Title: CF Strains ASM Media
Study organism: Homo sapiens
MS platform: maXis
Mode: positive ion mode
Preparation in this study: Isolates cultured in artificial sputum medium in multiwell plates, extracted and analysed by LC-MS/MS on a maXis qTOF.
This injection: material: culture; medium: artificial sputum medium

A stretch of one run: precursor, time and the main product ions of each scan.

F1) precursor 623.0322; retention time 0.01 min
strong (>30%): 475.997 477.990 540.006 558.011 623.032
medium (5-30%): 291.938 373.954 393.968 455.988 541.008

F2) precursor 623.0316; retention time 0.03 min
strong (>30%): 393.974 413.981 455.985 476.000 477.989 540.007 541.006 623.032
medium (5-30%): 457.987 558.020

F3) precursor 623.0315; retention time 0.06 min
strong (>30%): 477.987 540.006 558.015 623.029
medium (5-30%): 274.931 289.940 393.963 415.969 455.987 475.997

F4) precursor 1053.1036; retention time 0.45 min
strong (>30%): 922.010
medium (5-30%): 138.093 220.035 225.037 287.040 922.209 923.011

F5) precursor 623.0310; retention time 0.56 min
strong (>30%): 540.004 623.032
medium (5-30%): 374.096 393.968 413.974 415.970 455.988 475.990 477.988 541.013

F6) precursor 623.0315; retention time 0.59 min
strong (>30%): 455.988 540.009 558.013 623.028
medium (5-30%): 329.962 393.964 413.978 415.972 475.991 477.990

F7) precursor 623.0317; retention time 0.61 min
strong (>30%): 413.972 455.985 475.990 477.991 540.006 558.018 623.032
medium (5-30%): 248.984 331.955 373.956

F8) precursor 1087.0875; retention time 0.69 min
strong (>30%): 922.008
medium (5-30%): 121.086 166.083 588.024 922.225 923.009

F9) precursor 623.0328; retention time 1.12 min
strong (>30%): 477.991 540.007 623.031
medium (5-30%): 393.971 413.972 415.971 455.987 475.991 541.008 558.016

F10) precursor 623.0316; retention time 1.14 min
strong (>30%): 477.991 540.007 558.014 623.024
medium (5-30%): 311.943 333.958 349.966 455.986 475.991 541.004

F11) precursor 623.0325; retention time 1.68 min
strong (>30%): 540.005 623.032
medium (5-30%): 289.937 353.960 393.971 455.993 477.989 478.990 541.008 558.019

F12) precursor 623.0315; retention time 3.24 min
strong (>30%): 540.009 541.003 558.014 623.031
medium (5-30%): 291.936 351.960 393.965 455.991 477.993 479.993

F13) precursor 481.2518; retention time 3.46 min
strong (>30%): 252.120
medium (5-30%): 122.063 139.037 191.096 234.112 239.089 253.122 292.111 326.200 383.972

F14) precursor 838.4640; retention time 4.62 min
strong (>30%): 245.113 653.358
medium (5-30%): 334.150 334.179 536.790 540.299 583.333 635.342 654.368 828.426

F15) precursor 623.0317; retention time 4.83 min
strong (>30%): 475.983 477.994 540.003 623.029
medium (5-30%): 124.001 289.945 393.970 413.993 415.974 520.828

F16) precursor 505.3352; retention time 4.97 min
strong (>30%): 505.336
medium (5-30%): 213.102 224.939 310.997 339.223 376.214 410.171 413.268 415.280 430.510

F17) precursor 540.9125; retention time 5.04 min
strong (>30%): 153.000 210.069 352.944 354.947 379.032 380.036 381.031 382.031
medium (5-30%): 200.953 538.918

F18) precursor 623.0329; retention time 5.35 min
strong (>30%): 455.984 477.986 540.004 558.017 623.032
medium (5-30%): 331.955 393.971 415.972 478.070 542.002

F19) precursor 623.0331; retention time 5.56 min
strong (>30%): 455.985 475.997 477.992 540.007 558.015 621.415 623.032
medium (5-30%): 371.981 413.973 494.015

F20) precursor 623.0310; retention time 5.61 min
strong (>30%): 393.965 477.988 540.007 621.419 623.033
medium (5-30%): 413.990 414.985 415.968 476.984 558.015

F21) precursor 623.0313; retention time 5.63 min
strong (>30%): 331.953 476.993 477.994 540.005 558.017 621.419 623.033
medium (5-30%): 415.981 455.995 475.991

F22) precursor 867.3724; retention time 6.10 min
strong (>30%): 453.168 454.168
medium (5-30%): 437.194 455.167
weak (<5%): 241.193 297.760 423.851 456.169 456.997 588.188

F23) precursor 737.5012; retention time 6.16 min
strong (>30%): 184.071 437.194 737.501
medium (5-30%): 115.041 259.960 292.236 296.123 441.289 444.828 644.009

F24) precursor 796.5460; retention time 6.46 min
strong (>30%): 109.115 151.006 285.070 330.916 470.033 496.238 629.022 659.577 793.555 796.545

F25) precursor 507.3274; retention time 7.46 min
strong (>30%): 507.329
medium (5-30%): 99.082 102.095 133.105 149.138 188.838 346.308 367.322 413.278 462.280

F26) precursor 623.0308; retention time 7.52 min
strong (>30%): 314.044 413.980 455.985 475.998 477.993 540.011 541.010 558.015 623.031
medium (5-30%): 191.105

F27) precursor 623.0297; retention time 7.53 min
strong (>30%): 393.971 540.007 623.029
medium (5-30%): 350.958 373.975 413.977 477.989 478.992 541.275 558.017

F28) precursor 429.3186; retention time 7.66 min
strong (>30%): 429.318
medium (5-30%): 105.066 146.066 206.105 290.875 295.131 298.230 311.144 347.281 392.861

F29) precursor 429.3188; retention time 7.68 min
strong (>30%): 429.319
medium (5-30%): 86.099 93.066 115.987 135.119 176.999 206.954 233.166 326.149 366.921

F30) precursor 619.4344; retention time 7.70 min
strong (>30%): 289.943 353.953 391.970 455.985 457.981 476.009 540.007 558.015 619.437
medium (5-30%): 477.987

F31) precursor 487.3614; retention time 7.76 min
strong (>30%): 487.359
medium (5-30%): 109.098 139.915 164.926 177.087 257.233 363.139 387.216 445.260 461.282

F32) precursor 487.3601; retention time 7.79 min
strong (>30%): 487.359
medium (5-30%): 104.032 110.060 121.103 129.102 202.099 242.284 286.999 388.257 448.993

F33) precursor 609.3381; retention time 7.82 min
strong (>30%): 609.339
medium (5-30%): 184.073 200.047 297.294 439.411 467.371 469.389 471.387 606.362 607.346

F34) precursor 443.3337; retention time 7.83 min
strong (>30%): 443.334
medium (5-30%): 153.067 161.061 165.082 183.121 228.149 283.258 284.892 340.317 441.138

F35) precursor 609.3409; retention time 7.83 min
strong (>30%): 609.336
medium (5-30%): 86.095 96.918 104.113 184.072 307.153 311.257 348.293 370.058 425.415

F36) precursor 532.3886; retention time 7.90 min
strong (>30%): 532.385
medium (5-30%): 96.977 97.063 145.011 162.979 184.075 207.120 337.198 362.961 511.911

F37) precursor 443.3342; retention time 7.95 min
strong (>30%): 443.333
medium (5-30%): 84.078 85.064 124.121 147.079 148.137 174.074 240.179 283.266 301.097

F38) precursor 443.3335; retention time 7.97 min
strong (>30%): 443.333
medium (5-30%): 82.945 91.056 107.050 191.132 233.069 257.230 282.304 284.262 411.041

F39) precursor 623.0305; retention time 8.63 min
strong (>30%): 264.268 477.989 540.004 587.586 623.034
medium (5-30%): 282.281 456.076 477.946 558.017 563.811

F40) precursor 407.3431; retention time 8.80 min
strong (>30%): 184.074 407.343
medium (5-30%): 120.077 179.995 189.006 234.955 264.270 323.157 387.322 405.334

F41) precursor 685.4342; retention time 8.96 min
strong (>30%): 184.074 685.432
medium (5-30%): 110.137 164.008 167.106 168.994 316.158 336.178 341.148 516.247

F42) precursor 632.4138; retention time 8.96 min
strong (>30%): 632.414
medium (5-30%): 107.087 123.886 135.120 293.148 460.275 472.329 521.329 572.393 630.402

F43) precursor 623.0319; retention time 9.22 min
strong (>30%): 264.270 604.602 623.032
medium (5-30%): 222.883 252.277 335.219 340.180 341.361 429.295 565.346

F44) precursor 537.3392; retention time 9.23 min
strong (>30%): 264.270 265.272 282.279
medium (5-30%): 184.073 191.106 213.079 262.253 266.280 284.295 537.342

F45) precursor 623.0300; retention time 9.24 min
strong (>30%): 264.269 623.028
medium (5-30%): 148.934 188.017 341.309 392.286 410.284 587.588 604.601 620.952

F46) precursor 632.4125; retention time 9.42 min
strong (>30%): 460.265 632.413
medium (5-30%): 251.091 262.145 269.142 290.130 293.170 308.151 516.327 630.395

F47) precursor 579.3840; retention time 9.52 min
strong (>30%): 537.307 577.371 579.383
medium (5-30%): 179.124 184.069 221.136 264.263 265.262 538.312 539.313

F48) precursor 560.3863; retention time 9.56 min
strong (>30%): 177.087 347.139 403.202 404.206 459.264 515.325 560.389
medium (5-30%): 348.138 460.270 516.334

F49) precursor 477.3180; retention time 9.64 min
strong (>30%): 153.055 477.318
medium (5-30%): 91.050 105.034 119.080 152.144 308.118 311.291 365.194 472.298

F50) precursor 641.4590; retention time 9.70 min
strong (>30%): 234.150 278.139 280.154 281.156 298.164 336.193 365.190 477.321 478.317 584.393

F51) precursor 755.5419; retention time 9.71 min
strong (>30%): 184.072
medium (5-30%): 57.045 117.091 130.095 233.171 273.184 362.156 695.515 697.469 753.565

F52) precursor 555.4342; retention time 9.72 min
strong (>30%): 236.128 254.138
medium (5-30%): 163.113 190.121 208.135 234.111 252.122 264.270 391.276 498.351

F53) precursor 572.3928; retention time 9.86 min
strong (>30%): 572.393
medium (5-30%): 199.142 202.120 248.092 248.129 266.139 457.299 460.271 512.370 513.368

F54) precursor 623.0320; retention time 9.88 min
strong (>30%): 264.268 540.007 623.031
medium (5-30%): 264.124 265.274 282.281 393.982 510.305 558.019 620.366

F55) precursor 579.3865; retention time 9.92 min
strong (>30%): 579.385
medium (5-30%): 165.089 242.284 252.119 299.308 362.238 381.107 465.241 467.259 577.373

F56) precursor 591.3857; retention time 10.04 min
strong (>30%): 193.050 211.062 310.314 479.262 531.359 591.385
medium (5-30%): 229.075 264.267 327.334 589.422

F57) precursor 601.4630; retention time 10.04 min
strong (>30%): 601.462
medium (5-30%): 157.119 201.167 239.147 260.156 264.250 265.271 275.192 293.965 421.247

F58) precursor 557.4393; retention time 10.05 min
strong (>30%): 557.437
medium (5-30%): 87.042 265.267 401.223 457.297 537.320 554.864 555.590
weak (<5%): 120.084 231.101

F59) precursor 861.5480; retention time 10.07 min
strong (>30%): 415.175 471.237 472.240 527.300 528.302 581.237
medium (5-30%): 416.180 563.229 637.298 675.354

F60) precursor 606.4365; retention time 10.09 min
strong (>30%): 276.157 322.166 434.290
medium (5-30%): 304.154 305.156 323.167 388.284 435.293 546.411 606.433

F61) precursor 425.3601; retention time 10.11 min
strong (>30%): 425.358
weak (<5%): 61.041 228.945 261.323 270.232 297.143 376.885 379.444 399.310 423.376

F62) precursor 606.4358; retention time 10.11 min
strong (>30%): 276.160 322.165 434.289
medium (5-30%): 263.133 264.268 282.277 304.158 323.170 435.300 603.401

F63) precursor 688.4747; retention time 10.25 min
strong (>30%): 688.477
medium (5-30%): 87.041 251.089 262.143 290.137 308.150 576.348 628.454 629.459 686.457

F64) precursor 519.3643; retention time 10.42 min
strong (>30%): 407.240 519.366
medium (5-30%): 250.136 307.108 308.122 353.039 363.171 408.241 516.351 517.456

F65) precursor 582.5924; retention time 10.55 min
strong (>30%): 281.295 282.281 299.304
medium (5-30%): 225.159 283.279 301.201 310.320 531.461 537.536 579.648

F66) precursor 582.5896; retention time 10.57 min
strong (>30%): 282.281
medium (5-30%): 107.087 111.046 135.173 194.158 281.298 299.300 311.313 353.189 413.326

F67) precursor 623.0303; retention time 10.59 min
strong (>30%): 264.270 282.277 331.952 540.009 621.410 623.032
medium (5-30%): 265.268 477.990 558.010 619.369

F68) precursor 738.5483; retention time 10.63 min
strong (>30%): 184.073 738.549
medium (5-30%): 132.105 164.008 242.287 577.512 599.498 619.526 735.474 736.473

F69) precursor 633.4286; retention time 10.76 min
strong (>30%): 264.270 633.438
medium (5-30%): 253.276 265.271 282.285 287.127 291.048 521.302 522.306 523.329

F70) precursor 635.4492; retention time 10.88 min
strong (>30%): 264.268 521.302 633.430 635.446
medium (5-30%): 252.267 264.311 265.266 278.284 522.315 523.322

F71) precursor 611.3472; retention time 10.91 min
strong (>30%): 313.180 553.387
medium (5-30%): 177.087 223.067 264.259 310.314 314.181 552.984 554.398 609.339

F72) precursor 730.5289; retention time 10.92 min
strong (>30%): 164.011 184.076 730.518
medium (5-30%): 237.079 239.095 586.501 589.523 590.526 591.528 728.513

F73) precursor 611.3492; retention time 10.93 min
strong (>30%): 87.047 313.182 553.396
medium (5-30%): 169.057 239.052 282.279 314.190 426.397 555.393 609.346

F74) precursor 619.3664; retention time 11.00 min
strong (>30%): 264.269 477.977 540.011 558.014 619.370
medium (5-30%): 123.045 184.890 197.776 414.972 415.970

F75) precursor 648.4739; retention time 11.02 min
strong (>30%): 211.059 264.269 265.271 282.277
medium (5-30%): 229.072 276.153 283.279 304.149 378.228 587.425

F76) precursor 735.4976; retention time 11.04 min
strong (>30%): 184.073 239.092 735.498
medium (5-30%): 157.122 221.077 564.349 591.350 675.493 732.530 733.476

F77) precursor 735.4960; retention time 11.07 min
strong (>30%): 184.074 239.089 735.492
medium (5-30%): 234.023 271.092 306.136 499.182 731.530 732.537 733.486

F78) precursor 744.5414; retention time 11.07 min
strong (>30%): 184.074 744.539
medium (5-30%): 120.968 129.086 325.317 603.537 605.550 684.509 701.582 742.525

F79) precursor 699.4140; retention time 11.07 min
strong (>30%): 184.073 699.409
medium (5-30%): 121.104 197.111 282.277 431.113 471.365 563.496 611.851 696.899

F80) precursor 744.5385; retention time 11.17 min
strong (>30%): 744.537
medium (5-30%): 251.096 269.101 288.126 308.147 603.532 606.558 632.410 684.510 742.530

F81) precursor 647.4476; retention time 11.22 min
strong (>30%): 211.058 264.269 647.447
medium (5-30%): 213.076 265.273 282.281 475.297 535.331 536.330 537.348

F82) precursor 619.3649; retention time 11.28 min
strong (>30%): 264.267 540.004 541.022 619.366
medium (5-30%): 69.929 282.281 463.248 600.873 602.004 617.505

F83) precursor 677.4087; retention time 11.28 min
strong (>30%): 677.407
medium (5-30%): 146.143 197.122 292.293 308.230 351.275 392.286 607.449 675.529 675.651

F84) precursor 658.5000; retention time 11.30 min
strong (>30%): 544.361 546.376 656.487 658.505
medium (5-30%): 87.046 124.101 152.112 225.074 375.362 655.506

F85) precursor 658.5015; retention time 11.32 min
strong (>30%): 656.483 658.498
medium (5-30%): 225.075 432.242 434.250 544.356 546.378 547.372 549.791 655.490

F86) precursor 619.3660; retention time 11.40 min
strong (>30%): 264.265 393.973 540.005 619.369
medium (5-30%): 262.292 351.968 353.092 430.956 457.979 575.382

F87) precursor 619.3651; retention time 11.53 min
strong (>30%): 258.097 264.269 265.268 399.977 477.987 540.007 558.018 616.588 617.374 619.365

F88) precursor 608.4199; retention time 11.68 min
strong (>30%): 608.419
medium (5-30%): 96.088 140.110 236.242 243.173 264.267 279.293 310.314 605.430 606.464

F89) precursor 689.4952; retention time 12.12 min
strong (>30%): 578.382 689.493
medium (5-30%): 87.046 89.062 294.283 465.248 551.508 552.494 577.475 624.988

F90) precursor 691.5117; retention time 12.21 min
strong (>30%): 577.369 689.497 691.511
medium (5-30%): 81.069 142.936 151.072 433.382 549.498 648.976 688.671

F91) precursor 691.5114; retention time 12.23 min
strong (>30%): 689.497 691.511
medium (5-30%): 282.327 286.313 341.306 539.594 577.489 579.391 688.687 689.454

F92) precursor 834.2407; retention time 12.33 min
strong (>30%): 239.094 299.060 355.072
medium (5-30%): 221.084 281.049 356.072 429.085 430.090 577.131 830.619

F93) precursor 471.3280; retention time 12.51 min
strong (>30%): 471.329
medium (5-30%): 188.107 242.850 269.210 330.811 425.318 427.266 427.299 428.994 469.381

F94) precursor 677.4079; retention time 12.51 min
strong (>30%): 677.403
medium (5-30%): 113.134 264.270 338.989 560.503 561.501 562.504 619.897 630.623 674.651

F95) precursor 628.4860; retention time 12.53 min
strong (>30%): 560.501
medium (5-30%): 242.284 259.126 278.253 424.992 541.797 557.864 561.506 562.506 628.483

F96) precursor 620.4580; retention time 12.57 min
strong (>30%): 264.270 560.499 562.501 573.364 604.585
medium (5-30%): 80.951 262.246 540.001 561.504 617.903

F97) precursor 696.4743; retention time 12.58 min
strong (>30%): 560.501
medium (5-30%): 87.044 125.071 184.075 234.105 305.268 335.230 520.574 561.497 694.626

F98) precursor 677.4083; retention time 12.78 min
strong (>30%): 495.267 551.324 607.391 663.453 677.410
medium (5-30%): 439.209 496.282 537.400 552.326 608.398

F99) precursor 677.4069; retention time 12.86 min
strong (>30%): 495.266 551.327 607.391 663.453
medium (5-30%): 439.204 496.268 552.331 608.394 664.455 677.405

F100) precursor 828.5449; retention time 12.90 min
strong (>30%): 165.116 166.098
medium (5-30%): 164.115 170.102 170.125 264.277 405.726 429.088 630.630 685.431

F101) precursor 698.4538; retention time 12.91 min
strong (>30%): 184.069 236.994 273.190 515.352 538.394 560.495 606.385 607.375 695.445 696.673

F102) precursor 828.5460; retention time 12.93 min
strong (>30%): 165.112 166.097
medium (5-30%): 107.065 124.087 164.112 167.101 185.071 227.126 317.126 341.192

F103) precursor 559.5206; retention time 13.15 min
strong (>30%): 216.927 516.322 559.518
medium (5-30%): 96.092 158.966 210.882 217.108 226.941 469.315 515.440

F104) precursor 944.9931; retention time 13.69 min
strong (>30%): 386.398 620.535 695.786 725.979 783.211 903.025 944.999
medium (5-30%): 239.104 703.774 715.243
